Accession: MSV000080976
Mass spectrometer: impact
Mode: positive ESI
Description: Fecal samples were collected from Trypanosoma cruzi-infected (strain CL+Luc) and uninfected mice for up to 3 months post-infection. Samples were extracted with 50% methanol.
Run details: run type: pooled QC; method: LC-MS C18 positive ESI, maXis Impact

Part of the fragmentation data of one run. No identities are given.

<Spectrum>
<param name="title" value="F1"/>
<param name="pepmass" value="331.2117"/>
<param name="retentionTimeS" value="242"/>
<masses>260.9236 290.9066 299.8970 329.1971 331.2115</masses>
<heights>0.05 0.04 0.04 0.15 1.00</heights>
</Spectrum>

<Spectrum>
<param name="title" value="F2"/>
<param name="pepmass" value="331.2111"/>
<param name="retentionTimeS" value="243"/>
<masses>260.9229 308.9133 329.1960 331.2097</masses>
<heights>0.05 0.05 0.16 1.00</heights>
</Spectrum>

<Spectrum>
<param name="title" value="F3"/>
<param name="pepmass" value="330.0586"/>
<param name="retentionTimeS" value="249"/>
<masses>92.0523 93.0618 108.0483 127.0533 140.0193 154.0646 156.0160 156.0807 157.0806 212.0363 216.0307 230.0476 231.9968 245.1074 248.0569 250.0076 260.9272 261.9349 263.9085 311.0815 324.0768</masses>
<heights>0.26 0.14 0.86 0.22 0.15 0.16 0.73 1.00 0.13 0.21 0.13 0.31 0.18 0.20 0.24 0.28 0.13 0.15 0.14 0.45 0.18</heights>
</Spectrum>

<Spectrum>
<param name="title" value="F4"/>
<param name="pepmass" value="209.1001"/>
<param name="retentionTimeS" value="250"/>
<masses>84.9652 103.0587 120.9571 122.9735 131.0528 133.9799 138.9686 140.9850 156.9790 158.9974 170.9667 174.9875 176.9859 184.9734 191.0903 192.9980 202.9835</masses>
<heights>0.24 0.23 0.06 0.09 0.09 0.06 0.25 0.06 0.41 0.08 0.06 1.00 0.06 0.38 0.09 0.05 0.07</heights>
</Spectrum>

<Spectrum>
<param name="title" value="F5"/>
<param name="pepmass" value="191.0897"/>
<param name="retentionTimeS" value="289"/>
<masses>107.0556 135.0495 165.0753 189.0736 191.0893</masses>
<heights>0.05 0.04 0.20 0.42 1.00</heights>
</Spectrum>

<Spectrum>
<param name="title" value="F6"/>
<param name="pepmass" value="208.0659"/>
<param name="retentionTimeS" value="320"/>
<masses>70.9866 84.9646 88.9948 102.9743 142.9931 146.0637 156.9773 170.9649 174.9877 184.1157 184.9718</masses>
<heights>0.25 0.50 0.20 0.15 0.11 0.17 0.22 0.17 0.75 1.00 0.38</heights>
</Spectrum>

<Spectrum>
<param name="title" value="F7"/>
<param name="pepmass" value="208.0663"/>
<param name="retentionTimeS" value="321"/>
<masses>70.9855 84.9649 88.9940 120.9561 146.0643 149.0177 156.9801 170.9672 174.9879 184.1165 184.9717</masses>
<heights>0.16 0.48 0.14 0.18 0.15 0.13 0.18 0.21 0.70 1.00 0.22</heights>
</Spectrum>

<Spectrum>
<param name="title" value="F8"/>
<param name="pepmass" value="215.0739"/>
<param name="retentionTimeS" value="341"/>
<masses>98.9818 103.0116 121.0214 128.9917 139.0311 156.0857 158.9321 168.0014 184.1158 185.1221 193.9502 196.1172 200.9528 212.1112 213.1135</masses>
<heights>0.05 0.08 0.06 0.05 0.05 0.09 0.05 0.04 0.87 0.04 0.05 0.07 0.06 1.00 0.07</heights>
</Spectrum>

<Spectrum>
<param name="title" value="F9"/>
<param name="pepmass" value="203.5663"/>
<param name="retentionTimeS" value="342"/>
<masses>103.0139 121.0200 156.0853 182.0990 184.1160 185.1202 196.1134</masses>
<heights>0.05 0.06 0.05 0.05 1.00 0.06 0.08</heights>
</Spectrum>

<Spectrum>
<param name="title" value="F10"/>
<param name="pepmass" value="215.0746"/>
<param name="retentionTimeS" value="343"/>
<masses>85.0007 103.0111 121.0211 139.0309 156.0870 184.1163 185.1194 196.1155 212.1107 213.1143</masses>
<heights>0.03 0.06 0.08 0.03 0.04 1.00 0.12 0.06 0.93 0.08</heights>
</Spectrum>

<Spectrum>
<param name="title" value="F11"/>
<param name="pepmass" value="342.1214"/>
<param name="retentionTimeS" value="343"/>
<masses>184.1149 212.1112 268.1004 269.1025 286.1109 298.0773 314.0895 316.0888 319.1012 328.1058 333.1201 334.0981 335.1022 342.1190</masses>
<heights>0.05 0.11 1.00 0.15 0.06 0.07 0.14 0.18 0.06 0.16 0.04 0.24 0.06 0.16</heights>
</Spectrum>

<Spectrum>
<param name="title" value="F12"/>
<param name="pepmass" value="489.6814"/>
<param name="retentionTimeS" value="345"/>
<masses>268.1006 269.1039 305.0857 314.0901 316.0893 319.1012 328.1055 329.1085 333.1168 334.1030 342.1214 343.1238 388.1101 489.6808</masses>
<heights>0.33 0.06 0.05 0.24 0.05 0.14 0.48 0.05 0.37 0.09 1.00 0.12 0.08 0.07</heights>
</Spectrum>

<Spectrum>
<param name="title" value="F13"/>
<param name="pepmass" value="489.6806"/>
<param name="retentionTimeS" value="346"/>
<masses>268.1000 269.1033 305.0856 314.0891 316.0885 319.1004 328.1048 329.1075 333.1162 334.1001 342.1206 343.1239 388.1090 489.6807</masses>
<heights>0.41 0.07 0.06 0.28 0.06 0.14 0.53 0.06 0.38 0.11 1.00 0.12 0.11 0.08</heights>
</Spectrum>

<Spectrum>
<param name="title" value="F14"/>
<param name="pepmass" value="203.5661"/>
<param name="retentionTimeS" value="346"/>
<masses>103.0101 121.0188 139.0316 154.0682 156.0872 184.1164 185.1191 196.1152</masses>
<heights>0.09 0.04 0.05 0.04 0.08 1.00 0.06 0.04</heights>
</Spectrum>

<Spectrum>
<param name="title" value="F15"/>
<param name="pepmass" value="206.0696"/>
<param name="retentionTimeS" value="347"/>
<masses>84.9643 103.0110 121.0206 139.0310 156.0847 168.0849 174.9885 184.1157 185.1198 196.1137</masses>
<heights>0.04 0.07 0.06 0.04 0.04 0.04 0.04 1.00 0.13 0.07</heights>
</Spectrum>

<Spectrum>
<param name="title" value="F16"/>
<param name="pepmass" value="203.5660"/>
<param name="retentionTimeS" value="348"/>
<masses>85.0021 103.0105 121.0211 128.0628 156.0833 184.1155 185.1174 196.1160</masses>
<heights>0.03 0.06 0.04 0.04 0.06 1.00 0.07 0.08</heights>
</Spectrum>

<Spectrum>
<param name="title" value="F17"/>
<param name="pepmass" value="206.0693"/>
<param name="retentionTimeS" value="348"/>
<masses>85.0003 103.0111 121.0212 184.1156 185.1195 196.1158</masses>
<heights>0.05 0.08 0.04 1.00 0.12 0.05</heights>
</Spectrum>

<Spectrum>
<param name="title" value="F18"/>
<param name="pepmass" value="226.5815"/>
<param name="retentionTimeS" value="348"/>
<masses>56.9710 72.9448 103.0095 113.9673 116.9743 121.0235 131.9797 139.0313 174.9882 184.1154 184.9767 185.1185 200.9527 212.1099 213.1142</masses>
<heights>0.06 0.06 0.15 0.07 0.06 0.08 0.05 0.05 0.14 0.87 0.05 0.10 0.10 1.00 0.15</heights>
</Spectrum>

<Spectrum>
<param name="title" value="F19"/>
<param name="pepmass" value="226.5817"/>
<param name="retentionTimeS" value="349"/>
<masses>103.0113 113.9674 116.9766 117.9834 121.0203 154.0703 174.9927 184.1161 185.1182 186.9609 193.9516 200.9519 201.9494 212.1104 213.1130</masses>
<heights>0.08 0.06 0.13 0.05 0.11 0.05 0.06 0.70 0.12 0.05 0.07 0.11 0.05 1.00 0.12</heights>
</Spectrum>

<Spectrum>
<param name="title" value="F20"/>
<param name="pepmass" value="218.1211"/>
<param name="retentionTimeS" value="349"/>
<masses>56.9707 85.0008 103.0103 121.0208 139.0314 156.0824 162.0953 168.0845 172.1154 184.1159 185.1189 188.1117 189.1200 190.0894 190.1247 196.1173 200.1103 212.1105 213.1142 218.1206</masses>
<heights>0.04 0.05 0.07 0.07 0.05 0.04 0.17 0.03 0.04 0.95 0.16 0.03 0.05 0.07 0.04 0.06 0.03 1.00 0.19 0.29</heights>
</Spectrum>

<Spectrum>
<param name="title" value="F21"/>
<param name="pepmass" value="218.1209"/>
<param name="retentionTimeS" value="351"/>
<masses>56.9708 85.0004 98.9791 103.0105 121.0209 139.0318 156.0844 162.0958 172.1157 184.1159 185.1193 188.1120 189.1175 190.0892 190.1258 196.1134 200.1122 212.1102 213.1136 218.1211</masses>
<heights>0.04 0.04 0.03 0.12 0.10 0.04 0.10 0.21 0.05 1.00 0.14 0.04 0.03 0.06 0.05 0.06 0.03 0.95 0.26 0.27</heights>
</Spectrum>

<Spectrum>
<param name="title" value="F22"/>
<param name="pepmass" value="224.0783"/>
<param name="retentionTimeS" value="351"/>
<masses>113.9676 116.9776 121.0207 158.9723 174.9878 176.9821 184.1181 184.9731 185.1182 194.9978 212.1096</masses>
<heights>0.14 0.19 0.16 0.13 0.21 0.74 0.87 0.20 0.19 0.33 1.00</heights>
</Spectrum>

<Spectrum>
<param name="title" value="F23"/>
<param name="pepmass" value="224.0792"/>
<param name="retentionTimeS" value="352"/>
<masses>121.0216 155.9791 158.9739 174.9890 176.9836 184.1151 194.9946 196.1153 200.0032 202.9542 212.1120</masses>
<heights>0.18 0.22 0.27 0.38 1.00 0.91 0.29 0.19 0.19 0.16 0.73</heights>
</Spectrum>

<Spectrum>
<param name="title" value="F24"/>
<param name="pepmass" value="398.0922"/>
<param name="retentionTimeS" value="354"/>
<masses>240.0754 268.1010 280.0685 292.9082 298.0771 316.0895 317.0905 318.0902 334.0600 334.0990 335.1026 336.1220 346.1015 370.0609 388.0721 398.0974</masses>
<heights>0.04 0.07 0.07 0.05 0.20 0.50 0.11 0.04 0.04 1.00 0.12 0.27 0.12 0.05 0.14 0.18</heights>
</Spectrum>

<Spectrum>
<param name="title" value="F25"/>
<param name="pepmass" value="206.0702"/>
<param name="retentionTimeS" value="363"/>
<masses>84.9639 174.9887 184.1161</masses>
<heights>0.82 0.22 1.00</heights>
</Spectrum>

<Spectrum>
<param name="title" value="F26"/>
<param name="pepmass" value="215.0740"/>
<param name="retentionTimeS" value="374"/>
<masses>84.9648 140.0056 184.1154 193.9508 194.9486 212.1107 213.1159</masses>
<heights>0.38 0.12 1.00 0.19 0.12 0.93 0.17</heights>
</Spectrum>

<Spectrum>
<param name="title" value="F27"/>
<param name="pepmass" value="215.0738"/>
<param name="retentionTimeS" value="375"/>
<masses>84.9640 128.9957 184.1155 193.9534 212.1095</masses>
<heights>0.19 0.12 1.00 0.18 0.83</heights>
</Spectrum>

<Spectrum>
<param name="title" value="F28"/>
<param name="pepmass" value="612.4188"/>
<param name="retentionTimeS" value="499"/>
<masses>117.0944 612.4118</masses>
<heights>0.08 1.00</heights>
</Spectrum>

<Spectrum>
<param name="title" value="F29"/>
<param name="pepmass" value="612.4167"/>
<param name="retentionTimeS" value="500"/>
<masses>612.4156</masses>
<heights>1.00</heights>
</Spectrum>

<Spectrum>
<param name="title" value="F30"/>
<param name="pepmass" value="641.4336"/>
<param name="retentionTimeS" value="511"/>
<masses>117.0964 233.1765 638.2039 641.4380</masses>
<heights>0.04 0.03 0.04 1.00</heights>
</Spectrum>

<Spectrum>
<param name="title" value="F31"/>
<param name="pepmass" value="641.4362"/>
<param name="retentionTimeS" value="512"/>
<masses>117.0963 175.1368 460.8031 461.7928 641.4392</masses>
<heights>0.06 0.05 0.04 0.04 1.00</heights>
</Spectrum>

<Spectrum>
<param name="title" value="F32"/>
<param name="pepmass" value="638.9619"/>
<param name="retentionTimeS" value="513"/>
<masses>117.0965 175.1373 447.2934 637.4341</masses>
<heights>0.63 0.30 0.30 1.00</heights>
</Spectrum>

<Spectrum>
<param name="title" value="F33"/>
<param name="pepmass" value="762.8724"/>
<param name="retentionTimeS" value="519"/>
<masses>99.0848 117.0946 157.1224 175.1361 186.1256 302.2093 380.2523 380.7509 389.2531 408.2682 438.2882 438.7906 447.2963 467.3100 496.3350 505.3383 525.8580 554.3741 621.4148 679.4604 737.5070 738.5044</masses>
<heights>0.29 0.50 0.29 1.00 0.40 0.29 0.39 0.27 0.52 0.28 0.37 0.35 0.51 0.80 0.62 0.51 0.28 0.44 0.56 0.48 0.68 0.30</heights>
</Spectrum>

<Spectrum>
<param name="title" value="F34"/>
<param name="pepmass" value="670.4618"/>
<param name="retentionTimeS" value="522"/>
<masses>117.0969 233.1773 670.4557</masses>
<heights>0.05 0.06 1.00</heights>
</Spectrum>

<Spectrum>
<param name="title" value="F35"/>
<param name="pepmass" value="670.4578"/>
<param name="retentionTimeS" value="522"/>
<masses>117.0944 175.1366 447.2975 670.4597</masses>
<heights>0.07 0.09 0.05 1.00</heights>
</Spectrum>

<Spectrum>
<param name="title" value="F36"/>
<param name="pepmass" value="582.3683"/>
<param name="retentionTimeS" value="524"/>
<masses>87.0500 400.8452 559.3643 559.8799 582.3710</masses>
<heights>0.10 0.05 0.05 0.05 1.00</heights>
</Spectrum>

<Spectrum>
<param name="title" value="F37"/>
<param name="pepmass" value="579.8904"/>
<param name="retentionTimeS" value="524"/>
<masses>87.0483 559.3733</masses>
<heights>1.00 0.61</heights>
</Spectrum>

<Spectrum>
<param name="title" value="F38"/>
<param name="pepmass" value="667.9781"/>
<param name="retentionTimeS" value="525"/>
<masses>117.0932 536.4771</masses>
<heights>1.00 0.35</heights>
</Spectrum>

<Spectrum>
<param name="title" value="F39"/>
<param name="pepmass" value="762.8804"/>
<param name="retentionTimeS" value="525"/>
<masses>99.0841 108.0904 115.0803 117.0937 157.1270 175.1373 186.1285 233.1777 371.2444 380.2520 389.2523 438.2947 438.7919 447.2943 496.3286 496.8345 505.3381 525.3594 563.3794 621.4188 679.4644 737.5068</masses>
<heights>0.51 0.42 0.54 0.69 0.66 0.62 0.49 0.77 0.43 0.50 0.46 0.46 0.39 0.89 0.46 0.47 0.56 0.52 0.57 1.00 0.83 0.51</heights>
</Spectrum>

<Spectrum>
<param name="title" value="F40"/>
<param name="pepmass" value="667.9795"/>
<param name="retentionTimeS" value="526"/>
<masses>117.0945 233.1798 447.2927 505.3331</masses>
<heights>0.88 1.00 0.59 0.46</heights>
</Spectrum>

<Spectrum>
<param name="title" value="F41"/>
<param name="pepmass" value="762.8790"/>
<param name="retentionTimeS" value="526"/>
<masses>99.0850 117.0961 157.1281 175.1370 186.1280 233.1780 313.2004 371.2431 389.2520 438.2962 438.7960 447.2957 467.3210 496.3311 496.8315 505.3449 525.3518 554.8776 563.3835 621.4201 679.4476 737.5028</masses>
<heights>0.67 0.70 0.56 1.00 0.38 0.53 0.32 0.50 0.63 0.46 0.31 0.69 0.31 0.57 0.40 0.34 0.38 0.31 0.60 0.38 0.31 0.57</heights>
</Spectrum>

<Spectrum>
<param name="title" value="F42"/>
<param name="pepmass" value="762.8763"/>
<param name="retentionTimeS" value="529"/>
<masses>87.0482 108.0894 115.0808 117.0943 157.1111 157.1269 175.1371 186.1288 380.2473 389.2538 409.2664 438.2884 447.2994 467.3096 496.3335 505.3329 525.3601 554.3713 563.3816 621.4265 679.4602 737.5015</masses>
<heights>0.40 0.51 0.51 1.00 0.39 0.66 0.80 0.41 0.41 0.61 0.58 0.64 0.52 0.83 0.59 0.98 0.68 0.40 0.46 0.46 0.53 0.55</heights>
</Spectrum>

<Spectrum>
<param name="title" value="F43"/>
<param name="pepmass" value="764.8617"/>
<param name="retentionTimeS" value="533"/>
<masses>115.0786 117.0948 157.1250 175.1347 380.2522 389.2569 409.2704 409.7765 438.2902 438.7913 447.2933 467.3073 496.3294 496.8354 505.3351 525.3549 563.3799 621.4195 679.4562 737.5050 738.5093 764.8660</masses>
<heights>0.18 0.29 0.22 0.15 0.14 0.12 0.17 0.12 0.24 0.12 0.21 0.26 0.20 0.12 0.19 0.20 0.12 0.16 0.14 0.21 0.13 1.00</heights>
</Spectrum>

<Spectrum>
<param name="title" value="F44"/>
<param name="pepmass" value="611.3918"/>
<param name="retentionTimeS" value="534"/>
<masses>87.0496 117.0946 475.2910 588.3890 588.8904 589.8980 611.3893</masses>
<heights>0.18 0.05 0.04 0.06 0.08 0.04 1.00</heights>
</Spectrum>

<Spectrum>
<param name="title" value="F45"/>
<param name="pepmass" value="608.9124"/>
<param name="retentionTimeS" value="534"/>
<masses>81.0362 87.0481 588.3947 588.8941 589.3861</masses>
<heights>0.20 1.00 0.40 0.22 0.22</heights>
</Spectrum>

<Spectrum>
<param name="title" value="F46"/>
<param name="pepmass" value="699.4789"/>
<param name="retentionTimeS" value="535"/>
<masses>117.0944 175.1371 233.1802 505.3361 695.9655 696.2139 696.4641 696.7203 699.4742</masses>
<heights>0.05 0.09 0.04 0.05 0.05 0.10 0.09 0.07 1.00</heights>
</Spectrum>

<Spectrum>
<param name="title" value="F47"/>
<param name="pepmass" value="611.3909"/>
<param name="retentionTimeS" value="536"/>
<masses>87.0475 417.2501 588.3890 588.8912 611.3902</masses>
<heights>0.15 0.04 0.09 0.04 1.00</heights>
</Spectrum>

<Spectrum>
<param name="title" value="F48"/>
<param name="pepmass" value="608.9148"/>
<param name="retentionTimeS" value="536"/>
<masses>87.0484 117.0950 233.1816 588.3905 588.9048</masses>
<heights>1.00 0.23 0.23 0.25 0.27</heights>
</Spectrum>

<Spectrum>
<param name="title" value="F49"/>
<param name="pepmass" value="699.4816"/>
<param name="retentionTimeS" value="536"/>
<masses>117.0953 157.1132 175.1349 233.1791 695.9767 696.7178 696.9759 699.4785</masses>
<heights>0.07 0.04 0.06 0.05 0.09 0.04 0.03 1.00</heights>
</Spectrum>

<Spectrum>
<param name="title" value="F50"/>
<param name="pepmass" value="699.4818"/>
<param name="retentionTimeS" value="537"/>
<masses>115.0788 117.0972 175.1369 233.1771 695.9806 696.2232 696.4709 696.9728 699.4804</masses>
<heights>0.06 0.09 0.08 0.04 0.05 0.11 0.11 0.04 1.00</heights>
</Spectrum>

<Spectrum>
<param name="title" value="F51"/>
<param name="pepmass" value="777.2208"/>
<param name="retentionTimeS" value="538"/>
<masses>87.0484 99.0857 108.0922 115.0795 117.0955 157.1269 175.1360 186.1280 233.1816 389.2552 409.2716 431.2818 438.2961 447.2950 460.3056 489.3198 496.3298 505.3342 554.8787 564.3911 665.4459 679.4608</masses>
<heights>0.44 0.77 0.57 0.73 0.91 0.55 1.00 0.42 0.39 0.61 0.47 0.36 0.39 0.73 0.52 0.53 0.41 0.52 0.34 0.35 0.42 0.42</heights>
</Spectrum>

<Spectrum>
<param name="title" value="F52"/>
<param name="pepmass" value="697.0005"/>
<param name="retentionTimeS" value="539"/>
<masses>99.0849 115.0781 117.0958 175.1360 380.2511 505.3387 541.3503</masses>
<heights>0.27 0.25 1.00 0.43 0.22 0.25 0.28</heights>
</Spectrum>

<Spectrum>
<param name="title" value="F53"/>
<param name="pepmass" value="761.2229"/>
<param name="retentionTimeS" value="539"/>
<masses>115.0791 117.0952 157.1060 175.1349 186.1265 233.1792 380.2512 389.2552 409.2699 438.2929 438.7903 447.2932 467.3159 467.8153 496.3364 505.3321 525.3519 554.3735 563.3784 621.4254 679.4626 737.5072</masses>
<heights>0.40 0.54 0.33 0.53 0.53 0.38 0.47 0.53 0.78 0.76 0.34 0.64 0.45 0.55 1.00 0.59 0.42 0.33 0.56 0.67 0.61 0.61</heights>
</Spectrum>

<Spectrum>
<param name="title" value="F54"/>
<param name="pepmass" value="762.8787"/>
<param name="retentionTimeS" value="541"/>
<masses>99.0837 108.0900 115.0796 117.0947 175.1365 186.1279 233.1768 389.2533 409.2678 438.2881 447.2943 467.3158 496.3297 496.8370 505.3357 525.3521 554.3736 563.3773 621.4166 679.4609 680.4702 737.5034</masses>
<heights>0.48 0.37 0.44 1.00 0.79 0.39 0.52 0.82 0.58 0.58 0.96 0.79 0.82 0.36 0.65 0.53 0.56 0.69 0.46 0.64 0.34 0.86</heights>
</Spectrum>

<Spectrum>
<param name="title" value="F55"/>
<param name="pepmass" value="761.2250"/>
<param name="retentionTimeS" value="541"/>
<masses>115.0785 117.0953 157.1096 175.1359 186.1266 233.1768 389.2480 409.2702 438.2888 447.2979 467.3101 496.3343 496.8306 505.3375 525.3560 525.8563 554.3765 554.8732 563.3817 621.4233 679.4622 737.5063</masses>
<heights>0.35 1.00 0.39 0.67 0.41 0.37 0.75 0.78 0.66 0.78 0.63 0.65 0.39 0.48 0.56 0.35 0.56 0.38 0.50 0.61 0.44 0.66</heights>
</Spectrum>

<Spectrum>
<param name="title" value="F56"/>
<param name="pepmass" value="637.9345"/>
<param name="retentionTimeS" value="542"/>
<masses>87.0489 117.0937 341.1967 391.2354 438.7903 439.2759 497.3202 505.3329 591.3757 617.4161 617.9186 634.1503 635.1474 636.1536 637.9353</masses>
<heights>0.94 0.38 0.20 0.21 0.24 0.23 0.20 0.19 0.21 0.33 0.17 0.27 1.00 0.71 0.55</heights>
</Spectrum>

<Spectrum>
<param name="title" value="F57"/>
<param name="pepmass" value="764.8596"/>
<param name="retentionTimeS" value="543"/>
<masses>117.0955 175.1355 233.1787 313.1991 380.2477 389.2539 409.2722 438.2927 447.2968 467.3113 467.8140 496.3317 496.8368 505.3333 525.3569 554.3759 554.8747 583.3940 621.4168 679.4636 737.5044 764.8652</masses>
<heights>0.28 0.20 0.12 0.11 0.18 0.14 0.19 0.20 0.22 0.29 0.16 0.17 0.13 0.13 0.23 0.14 0.12 0.13 0.12 0.20 0.16 1.00</heights>
</Spectrum>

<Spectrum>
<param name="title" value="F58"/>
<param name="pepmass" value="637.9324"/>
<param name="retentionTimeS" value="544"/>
<masses>87.0478 115.0788 145.0912 157.1257 175.1369 203.1307 389.2540 417.2535 438.2876 460.8248 467.3186 467.8082 497.3285 505.3418 554.3642 603.4247 617.4192 635.1461 636.1424 637.9335</masses>
<heights>1.00 0.18 0.26 0.18 0.25 0.24 0.17 0.16 0.23 0.22 0.21 0.18 0.17 0.18 0.18 0.19 0.51 0.73 0.20 0.55</heights>
</Spectrum>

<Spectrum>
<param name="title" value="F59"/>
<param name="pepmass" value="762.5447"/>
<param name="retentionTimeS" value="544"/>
<masses>108.0902 115.0805 117.0957 157.1248 175.1365 186.1301 233.1790 380.2475 389.2531 409.2696 409.7711 438.2891 447.2941 467.3116 496.3364 505.3382 525.3528 525.8547 563.3749 621.4166 679.4592 737.4977</masses>
<heights>0.43 0.46 0.99 0.50 0.80 0.51 0.62 0.54 0.74 0.61 0.68 1.00 0.95 0.91 0.76 0.70 0.62 0.43 0.74 0.67 0.64 0.64</heights>
</Spectrum>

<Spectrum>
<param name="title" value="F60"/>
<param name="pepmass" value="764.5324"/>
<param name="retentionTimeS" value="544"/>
<masses>117.0955 157.1243 175.1366 186.1260 389.2542 409.2665 438.2904 438.7917 447.2926 467.3110 467.8100 496.3321 505.3366 525.3537 525.8523 554.3774 563.3737 583.3909 621.4174 679.4634 737.5037 764.5301</masses>
<heights>0.17 0.09 0.15 0.10 0.10 0.11 0.16 0.13 0.09 0.18 0.10 0.13 0.16 0.14 0.09 0.10 0.11 0.09 0.14 0.15 0.14 1.00</heights>
</Spectrum>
